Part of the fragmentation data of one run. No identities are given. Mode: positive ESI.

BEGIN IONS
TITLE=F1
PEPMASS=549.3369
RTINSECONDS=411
185.0775 24
207.0693 32
225.0729 61
226.0806 18
298.3457 16
433.2530 20
434.2442 18
437.2092 27
489.3186 24
549.3381 100
END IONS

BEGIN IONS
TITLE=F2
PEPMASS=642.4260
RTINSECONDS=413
135.1148 10
144.0736 12
260.1639 14
284.1758 11
286.1940 10
311.2952 18
312.2927 14
421.2563 10
640.6855 18
642.4274 100
END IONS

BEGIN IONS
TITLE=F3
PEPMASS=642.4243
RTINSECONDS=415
171.0263 8
177.1061 10
179.0710 8
195.0914 8
284.2762 8
286.1815 11
288.1965 14
604.8039 9
639.4431 9
642.4295 100
END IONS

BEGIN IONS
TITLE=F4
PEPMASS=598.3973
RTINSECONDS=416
89.0566 13
175.0632 12
233.1645 11
243.1581 19
288.1867 14
314.2193 13
561.3613 12
595.4915 12
596.2948 39
598.4056 100
END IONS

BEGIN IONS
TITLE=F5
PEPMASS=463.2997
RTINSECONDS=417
141.0517 5
165.0850 5
211.0838 6
260.1629 6
334.1532 5
351.1801 19
354.1827 7
401.3230 6
427.4258 6
463.3017 100
END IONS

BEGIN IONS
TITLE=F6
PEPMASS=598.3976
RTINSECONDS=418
172.0778 7
177.1141 12
288.2076 7
289.1823 7
298.2049 9
312.2915 7
314.2093 10
497.2948 7
596.2889 20
598.3968 100
END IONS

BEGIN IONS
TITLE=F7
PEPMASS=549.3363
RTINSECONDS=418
161.0549 45
183.0703 50
207.0655 47
225.0768 48
288.1968 36
298.3564 36
434.2574 66
546.3779 100
547.3776 43
549.3322 64
END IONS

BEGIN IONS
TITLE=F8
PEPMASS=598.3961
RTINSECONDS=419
142.0528 5
166.0940 6
175.0589 5
177.1057 5
401.6936 7
419.2034 5
534.0930 7
539.8978 5
596.2921 27
598.4009 100
END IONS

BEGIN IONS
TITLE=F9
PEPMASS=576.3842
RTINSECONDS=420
85.1016 9
179.8562 7
185.0824 7
250.1347 8
265.1732 8
377.2241 8
421.2549 7
428.2962 7
433.2971 9
576.3833 100
END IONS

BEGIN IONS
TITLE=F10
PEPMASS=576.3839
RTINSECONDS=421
138.1302 12
347.1788 11
361.1350 12
362.7760 9
370.7838 12
445.2003 12
459.2700 10
537.3067 35
573.3848 10
576.3895 100
END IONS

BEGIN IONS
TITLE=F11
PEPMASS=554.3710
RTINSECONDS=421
95.0858 7
117.0877 6
198.0403 6
211.1676 7
286.1834 6
294.1249 6
299.1639 7
551.3854 22
551.6277 19
554.3711 100
END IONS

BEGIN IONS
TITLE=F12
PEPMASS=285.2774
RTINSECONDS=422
132.0411 7
133.0464 7
146.0595 20
175.0587 39
176.0665 9
186.0554 100
187.0583 14
188.0687 12
189.0782 8
202.0849 13
END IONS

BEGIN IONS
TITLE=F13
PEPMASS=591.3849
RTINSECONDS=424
220.1816 6
286.1837 8
330.1461 7
367.1353 15
462.2554 7
479.2582 41
480.2677 19
588.4803 6
589.8177 10
591.3873 100
END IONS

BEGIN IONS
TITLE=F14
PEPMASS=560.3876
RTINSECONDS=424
179.0676 69
197.0778 57
236.1320 35
254.1418 27
388.2387 35
448.2678 56
500.3753 39
501.3637 33
558.3770 90
560.3912 100
END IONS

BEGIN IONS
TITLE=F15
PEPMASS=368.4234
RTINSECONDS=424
102.0968 5
122.0568 5
171.1429 3
266.0774 4
268.2549 3
286.0804 3
306.2056 4
315.3069 4
324.3279 5
368.4244 100
END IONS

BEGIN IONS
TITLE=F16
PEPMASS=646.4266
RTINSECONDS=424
223.0931 48
234.1557 27
246.1389 24
280.1524 24
288.1953 27
320.1485 44
584.3760 39
586.3967 25
644.4191 54
646.4269 100
END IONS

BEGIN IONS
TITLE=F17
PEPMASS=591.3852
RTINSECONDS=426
153.0488 6
223.1327 5
294.0590 6
307.2693 5
310.3237 5
316.2240 6
367.1376 9
479.2540 20
589.4495 7
591.3871 100
END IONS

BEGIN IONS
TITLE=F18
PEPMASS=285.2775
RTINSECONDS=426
146.0582 9
147.0667 9
174.0521 12
175.0603 37
178.0486 6
184.0796 5
186.0524 100
187.0528 12
188.0705 12
200.0698 13
END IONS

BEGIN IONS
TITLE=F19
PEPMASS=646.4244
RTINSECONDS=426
216.1425 27
223.0985 49
234.1436 22
288.1971 26
414.2674 20
536.3347 18
584.3981 20
587.4198 16
644.4080 44
646.4312 100
END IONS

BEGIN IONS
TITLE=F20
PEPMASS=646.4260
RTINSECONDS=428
258.1421 12
260.1595 15
262.1444 15
280.1529 25
362.1573 13
474.2827 27
586.4045 17
643.2953 17
644.4202 12
646.4272 100
END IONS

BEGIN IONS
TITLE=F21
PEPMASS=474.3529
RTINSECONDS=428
125.0577 17
153.0538 100
171.0654 97
172.0691 15
305.1646 14
360.2082 10
362.2212 20
365.1913 62
417.2946 39
474.3560 38
END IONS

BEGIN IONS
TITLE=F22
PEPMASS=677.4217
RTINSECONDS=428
229.0753 11
272.1927 15
280.0857 11
286.1796 100
287.1794 44
288.1924 95
289.1964 26
441.2820 10
505.2769 14
677.4252 31
END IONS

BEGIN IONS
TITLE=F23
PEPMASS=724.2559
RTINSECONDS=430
359.0468 12
415.1057 8
549.2258 6
667.1989 13
668.2004 9
669.1947 6
683.2361 100
684.2393 45
685.2349 33
686.2290 7
END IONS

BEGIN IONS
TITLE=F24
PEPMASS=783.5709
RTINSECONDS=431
301.1428 9
391.2815 48
392.2855 15
393.3011 61
394.3026 17
413.2678 100
414.2706 35
415.2682 5
END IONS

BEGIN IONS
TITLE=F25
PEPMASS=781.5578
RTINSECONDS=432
301.1421 9
391.2827 63
392.2832 14
393.2987 27
394.2981 5
413.2675 100
414.2689 23
END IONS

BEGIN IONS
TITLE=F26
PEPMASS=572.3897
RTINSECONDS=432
202.1268 15
220.1316 11
248.1256 15
266.1379 19
400.2380 12
460.2663 20
512.3776 18
513.3666 7
569.3275 8
572.3961 100
END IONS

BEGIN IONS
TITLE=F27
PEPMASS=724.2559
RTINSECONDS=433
399.0781 9
415.1040 12
433.1122 9
667.2076 11
668.1950 7
669.2033 7
683.2335 100
684.2405 38
685.2316 53
686.2318 8
END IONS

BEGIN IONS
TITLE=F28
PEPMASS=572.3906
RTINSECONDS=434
175.1137 5
202.1225 17
203.1216 5
248.1308 27
266.1404 25
400.2505 9
460.2706 16
512.3754 21
513.3793 6
572.3948 100
END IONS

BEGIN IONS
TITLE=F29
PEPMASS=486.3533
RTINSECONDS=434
149.0900 2
196.1176 2
233.2339 2
261.0705 3
262.1094 8
373.1956 3
374.2315 54
375.2389 7
441.4317 2
486.3578 100
END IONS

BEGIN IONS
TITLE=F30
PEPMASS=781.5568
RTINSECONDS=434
286.1805 8
301.1404 5
391.2831 76
392.2839 26
393.2966 8
413.2678 100
414.2720 25
777.5778 11
778.5778 20
END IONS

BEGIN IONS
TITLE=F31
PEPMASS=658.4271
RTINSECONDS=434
228.1344 20
246.1525 35
274.1445 57
286.1843 25
288.1972 35
292.1558 44
310.1732 21
486.2799 23
598.4116 33
658.4296 100
END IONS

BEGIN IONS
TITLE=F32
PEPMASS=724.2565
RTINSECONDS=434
260.1648 30
261.1641 10
286.1822 9
383.3313 8
415.1153 9
433.1122 9
667.2123 16
683.2368 100
684.2391 37
685.2338 42
END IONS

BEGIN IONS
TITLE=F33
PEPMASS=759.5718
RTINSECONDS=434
184.0733 9
272.2068 6
279.1574 5
280.1619 6
311.3055 7
391.2843 100
392.2872 23
393.3015 14
394.3085 7
406.2061 4
END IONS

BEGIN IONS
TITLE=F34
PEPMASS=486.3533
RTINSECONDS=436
167.1073 2
244.0849 3
262.1064 9
373.2027 3
374.2304 44
375.2336 12
376.2371 4
484.4951 4
486.3586 100
END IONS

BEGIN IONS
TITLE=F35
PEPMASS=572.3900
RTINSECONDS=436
202.1205 54
248.1305 100
266.1413 100
304.0375 30
400.2538 54
460.2671 63
512.3796 33
513.3724 45
569.3139 28
570.3183 29
END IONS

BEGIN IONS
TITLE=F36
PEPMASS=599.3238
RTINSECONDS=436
258.1438 1
260.1646 10
261.1674 2
270.1812 1
283.3184 1
286.1790 2
288.1994 2
569.5041 1
597.3853 1
599.3294 100
END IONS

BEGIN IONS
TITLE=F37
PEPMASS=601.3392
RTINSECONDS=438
178.0835 1
260.1661 1
261.1602 3
262.1768 1
288.1936 1
432.2384 1
599.3282 21
601.3442 100
END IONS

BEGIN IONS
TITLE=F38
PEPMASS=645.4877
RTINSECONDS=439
260.1624 6
261.1728 5
601.3417 100
602.3463 73
603.3478 14
604.3480 5
645.4937 47
END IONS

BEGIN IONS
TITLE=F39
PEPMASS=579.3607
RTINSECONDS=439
337.1044 23
338.0960 14
393.1665 31
394.1721 22
449.2251 99
450.2204 31
466.2095 10
505.2880 100
506.2879 38
577.3723 10
END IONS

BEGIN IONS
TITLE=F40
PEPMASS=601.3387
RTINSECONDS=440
144.0814 3
184.0527 4
260.1647 11
282.1786 3
288.1949 4
319.1793 3
505.3132 3
515.3776 4
599.3234 22
601.3461 100
END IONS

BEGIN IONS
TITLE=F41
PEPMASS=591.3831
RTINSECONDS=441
193.0528 12
195.0652 9
214.0774 14
229.0855 6
367.1364 10
479.2639 29
480.2641 8
481.2685 6
531.3680 8
591.3862 100
END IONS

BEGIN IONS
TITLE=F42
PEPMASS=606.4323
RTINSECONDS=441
175.1188 10
258.1515 18
276.1620 26
304.1627 14
305.1496 11
322.1662 100
323.1701 42
434.2927 27
435.2954 16
606.4363 11
END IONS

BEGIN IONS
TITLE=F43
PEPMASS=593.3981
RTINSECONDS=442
193.0493 8
195.0632 9
211.0602 9
213.0744 36
419.2410 14
479.2602 22
481.2817 16
533.3871 10
591.3864 45
593.4018 100
END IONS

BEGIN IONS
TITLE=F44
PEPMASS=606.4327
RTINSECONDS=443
161.0890 16
276.1581 29
304.1524 33
322.1667 100
323.1680 32
434.2866 25
435.2910 18
436.3022 16
604.3343 17
606.4263 17
END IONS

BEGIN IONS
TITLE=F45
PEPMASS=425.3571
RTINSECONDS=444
107.0894 2
111.1170 2
176.0723 2
323.1872 2
392.2702 2
393.2711 3
407.2887 13
408.1546 2
423.3239 42
425.3567 100
END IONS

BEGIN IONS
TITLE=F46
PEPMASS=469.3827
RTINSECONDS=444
102.0966 7
137.1353 7
172.1137 11
189.0225 6
213.0796 7
271.2484 6
369.3607 7
466.4299 14
467.2503 18
469.3869 100
END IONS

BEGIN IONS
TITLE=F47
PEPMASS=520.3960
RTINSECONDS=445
173.0935 11
191.1046 37
209.1152 16
232.1342 17
250.1411 100
278.1373 19
279.1445 13
296.1483 20
408.2715 20
520.4014 21
END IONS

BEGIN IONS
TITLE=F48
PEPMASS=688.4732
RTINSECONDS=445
187.0749 20
205.0879 17
233.0786 24
244.1225 24
251.0906 100
269.1030 83
325.1605 17
516.3223 22
631.4208 23
688.4760 87
END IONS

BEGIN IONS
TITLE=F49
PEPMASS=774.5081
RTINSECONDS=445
260.1624 58
277.1012 18
286.1837 24
288.1732 31
295.1157 31
602.3575 22
654.4832 29
714.4933 33
772.4912 28
774.5041 100
END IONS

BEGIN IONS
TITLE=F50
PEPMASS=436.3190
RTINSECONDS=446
165.0848 6
271.1956 6
282.1794 8
333.0817 5
364.2237 13
380.2589 8
406.2767 5
421.2934 7
434.2881 5
436.3196 100
END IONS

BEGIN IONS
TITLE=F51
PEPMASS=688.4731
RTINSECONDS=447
205.0828 13
207.0928 10
233.0825 11
251.0943 61
308.1617 12
325.1591 11
628.4440 11
685.4278 100
686.4400 80
688.4742 72
END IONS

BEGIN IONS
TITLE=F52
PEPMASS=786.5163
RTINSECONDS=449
122.0971 100
123.0985 19
124.0895 12
255.1499 6
300.1595 10
346.1631 10
495.2659 8
607.3849 11
614.3588 6
786.5228 11
END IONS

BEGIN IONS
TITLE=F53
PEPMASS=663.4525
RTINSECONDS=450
383.1362 30
384.1382 10
439.2003 38
440.2027 14
495.2634 100
496.2656 27
551.3287 51
552.3317 22
607.3946 24
608.3911 10
END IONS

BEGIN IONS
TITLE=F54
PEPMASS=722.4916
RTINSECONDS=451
439.1993 57
495.2645 85
496.2643 30
551.3262 81
552.3269 30
607.3898 93
608.3788 28
663.4500 39
685.4316 100
697.4688 15
END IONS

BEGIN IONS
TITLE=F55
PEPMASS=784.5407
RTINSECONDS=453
122.0961 100
123.0977 16
124.0926 10
311.2874 6
439.2490 5
450.2266 6
551.3277 6
607.3799 13
608.3926 7
663.4510 7
END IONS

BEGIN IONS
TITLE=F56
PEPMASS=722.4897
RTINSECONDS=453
439.1957 30
440.1952 18
495.2617 66
496.2693 14
551.3234 39
552.3328 13
607.3763 32
608.3843 17
663.4432 31
685.4285 100
END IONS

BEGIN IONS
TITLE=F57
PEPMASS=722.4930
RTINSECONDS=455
439.2044 23
495.2606 51
496.2637 10
551.3224 54
552.3217 12
607.3838 54
608.3801 19
663.4382 18
664.4362 9
685.4319 100
END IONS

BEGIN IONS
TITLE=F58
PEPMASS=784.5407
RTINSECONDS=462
108.0749 5
122.0988 100
123.0983 12
124.0868 12
495.2467 5
537.5032 5
586.3565 5
607.3854 5
663.4662 7
782.0029 5
END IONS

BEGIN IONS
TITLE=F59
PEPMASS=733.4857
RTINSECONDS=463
159.0802 15
207.0988 18
235.0956 14
244.0726 17
279.0833 45
297.1021 18
354.1619 16
561.3350 23
731.5280 19
733.4824 100
END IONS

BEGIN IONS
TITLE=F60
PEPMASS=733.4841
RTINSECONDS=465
235.0889 22
261.0714 44
279.0855 63
297.0968 54
353.1649 21
506.2734 24
673.4609 23
730.5381 20
731.5204 28
733.4880 100
END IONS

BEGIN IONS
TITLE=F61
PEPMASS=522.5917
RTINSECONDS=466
209.0789 9
270.3086 11
296.3193 7
298.3546 13
333.3029 7
478.2570 13
519.3217 9
519.4870 8
520.5387 8
522.5948 100
END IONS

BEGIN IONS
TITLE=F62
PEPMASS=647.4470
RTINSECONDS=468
170.0525 6
211.0568 9
245.1103 8
322.1611 7
350.1647 7
368.1257 7
423.2054 8
535.3326 29
600.6105 6
647.4471 100
END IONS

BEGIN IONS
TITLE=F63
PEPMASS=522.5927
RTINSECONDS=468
147.1191 11
268.1717 5
269.1747 5
271.3123 6
327.3036 10
479.3330 6
484.3700 9
519.3867 17
520.4508 7
522.5966 100
END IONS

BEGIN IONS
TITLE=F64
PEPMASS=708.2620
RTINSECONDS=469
299.0259 6
335.0628 8
383.0791 7
433.1205 9
651.2122 14
653.2046 9
667.2425 100
668.2394 33
669.2364 39
670.2422 12
END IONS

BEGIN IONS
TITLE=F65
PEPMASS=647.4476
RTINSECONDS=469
190.1184 5
213.0752 4
286.1347 8
322.1578 5
406.2170 4
423.1982 5
434.2940 5
491.3531 5
535.3194 23
647.4503 100
END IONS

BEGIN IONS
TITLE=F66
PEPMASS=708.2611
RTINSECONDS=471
283.2634 6
317.0341 9
333.0460 12
433.1126 7
651.2089 10
667.2397 100
668.2421 27
669.2366 40
670.2275 12
685.2568 6
END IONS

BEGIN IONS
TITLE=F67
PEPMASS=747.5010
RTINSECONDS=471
159.0810 16
205.0884 36
223.0968 13
251.0937 99
252.0942 19
269.1006 20
576.3665 12
744.5381 20
745.5371 19
747.5058 100
END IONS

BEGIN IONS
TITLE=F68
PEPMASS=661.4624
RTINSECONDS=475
213.1379 5
225.0740 11
377.1967 14
438.2361 6
489.3364 11
549.3387 15
550.3362 5
551.3511 8
601.4516 6
661.4722 100
END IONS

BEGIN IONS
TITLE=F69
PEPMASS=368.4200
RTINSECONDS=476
149.1295 47
189.0335 49
294.2043 47
324.3329 100
366.3211 77
END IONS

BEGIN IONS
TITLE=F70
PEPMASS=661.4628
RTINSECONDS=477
161.0606 8
179.0716 11
207.0638 7
225.0765 37
489.3184 9
549.3433 16
601.4390 11
658.4980 10
659.5087 7
661.4688 100
END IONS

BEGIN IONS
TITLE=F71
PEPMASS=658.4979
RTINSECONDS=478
179.0714 16
207.0651 49
225.0757 100
377.1985 15
437.2117 12
489.3199 19
549.3387 17
601.4523 29
656.4883 15
658.5072 42
END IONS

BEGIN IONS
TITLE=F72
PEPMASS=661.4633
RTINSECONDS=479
197.0816 9
207.0673 24
225.0741 52
243.0887 16
489.3186 16
549.3353 14
601.4428 22
658.4990 17
659.4992 12
661.4659 100
END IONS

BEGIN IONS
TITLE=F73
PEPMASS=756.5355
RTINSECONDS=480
256.1359 15
274.1423 26
320.1500 29
321.1461 23
472.2695 17
584.3875 20
585.3988 10
644.4233 13
696.5131 14
756.5433 100
END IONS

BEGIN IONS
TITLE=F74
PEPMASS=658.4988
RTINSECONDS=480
151.0735 28
179.0735 14
207.0673 34
225.0757 100
322.1282 15
434.2430 22
489.3210 41
549.3369 22
601.4413 18
658.5034 74
END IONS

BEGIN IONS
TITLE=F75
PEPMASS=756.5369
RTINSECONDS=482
150.1266 16
241.2840 15
320.1542 15
321.1454 16
472.2641 19
473.2641 13
584.3854 17
585.3866 18
696.5237 13
756.5414 100
END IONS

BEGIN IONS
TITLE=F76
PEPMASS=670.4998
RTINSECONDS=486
221.1571 6
283.2583 6
311.2873 18
313.2845 6
446.2425 22
473.2539 6
558.3776 24
559.3865 9
629.3878 6
670.5027 100
END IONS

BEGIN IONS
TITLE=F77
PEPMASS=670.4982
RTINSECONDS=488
137.0092 40
276.1108 62
283.2564 77
311.2975 46
335.1226 51
428.2368 81
446.2480 86
447.2502 67
558.3776 100
559.3799 87
END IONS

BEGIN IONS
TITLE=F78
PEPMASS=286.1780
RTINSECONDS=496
146.0568 12
147.0663 24
175.0623 45
176.0643 13
184.0696 9
186.0551 100
188.0663 31
189.0766 23
200.0758 10
286.1783 84
END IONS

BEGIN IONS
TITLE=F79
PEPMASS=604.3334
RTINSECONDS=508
90.0649 37
133.0864 40
144.0750 100
177.1134 45
188.1061 35
503.5272 38
537.2866 37
537.7743 37
560.8359 36
574.8278 37
END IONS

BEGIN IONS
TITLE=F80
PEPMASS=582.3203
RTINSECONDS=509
99.0809 6
144.0826 5
162.0629 5
166.0921 7
210.1155 7
313.2991 5
331.1700 6
507.2959 5
579.3296 6
582.3289 100
END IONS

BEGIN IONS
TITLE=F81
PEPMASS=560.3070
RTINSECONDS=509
89.0636 63
133.0847 82
203.1068 84
347.1690 61
357.1568 63
404.2196 66
495.4074 76
521.3901 100
531.3636 61
557.6284 87
END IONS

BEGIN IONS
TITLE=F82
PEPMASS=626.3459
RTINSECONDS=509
89.0636 78
166.0927 100
177.1119 93
188.1148 67
200.1111 76
216.1265 82
232.1171 91
287.1520 89
560.3335 76
597.3096 96
END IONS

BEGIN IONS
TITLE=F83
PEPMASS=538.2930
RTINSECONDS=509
144.0750 66
167.0916 100
282.2863 66
284.1679 63
342.1634 68
421.2343 71
434.8300 63
481.2797 76
535.4207 92
536.5966 79
END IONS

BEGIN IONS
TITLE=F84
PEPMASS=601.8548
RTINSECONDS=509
89.0623 100
133.0847 34
144.0823 97
168.0983 31
221.1405 46
464.2473 34
553.2869 32
558.6223 35
598.3482 46
599.3389 34
END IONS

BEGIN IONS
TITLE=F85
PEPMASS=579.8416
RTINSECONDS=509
63.0776 49
89.0604 64
107.9765 61
155.1041 56
219.1356 49
433.3559 54
500.0433 51
576.3387 66
576.6478 52
577.6432 100
END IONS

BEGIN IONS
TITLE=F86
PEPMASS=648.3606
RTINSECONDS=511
89.0569 13
131.0693 14
144.0769 16
188.0997 16
221.1388 23
392.3104 12
581.3521 12
625.3272 13
626.6795 12
648.3640 100
END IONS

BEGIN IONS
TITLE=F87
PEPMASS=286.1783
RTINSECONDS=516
146.0596 30
172.0699 21
174.0560 12
175.0604 58
184.0758 22
186.0570 71
187.0499 16
188.0676 52
202.0829 14
286.1810 100
END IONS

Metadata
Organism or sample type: Pseudomonas aeruginosa
MS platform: microTOF LC
Study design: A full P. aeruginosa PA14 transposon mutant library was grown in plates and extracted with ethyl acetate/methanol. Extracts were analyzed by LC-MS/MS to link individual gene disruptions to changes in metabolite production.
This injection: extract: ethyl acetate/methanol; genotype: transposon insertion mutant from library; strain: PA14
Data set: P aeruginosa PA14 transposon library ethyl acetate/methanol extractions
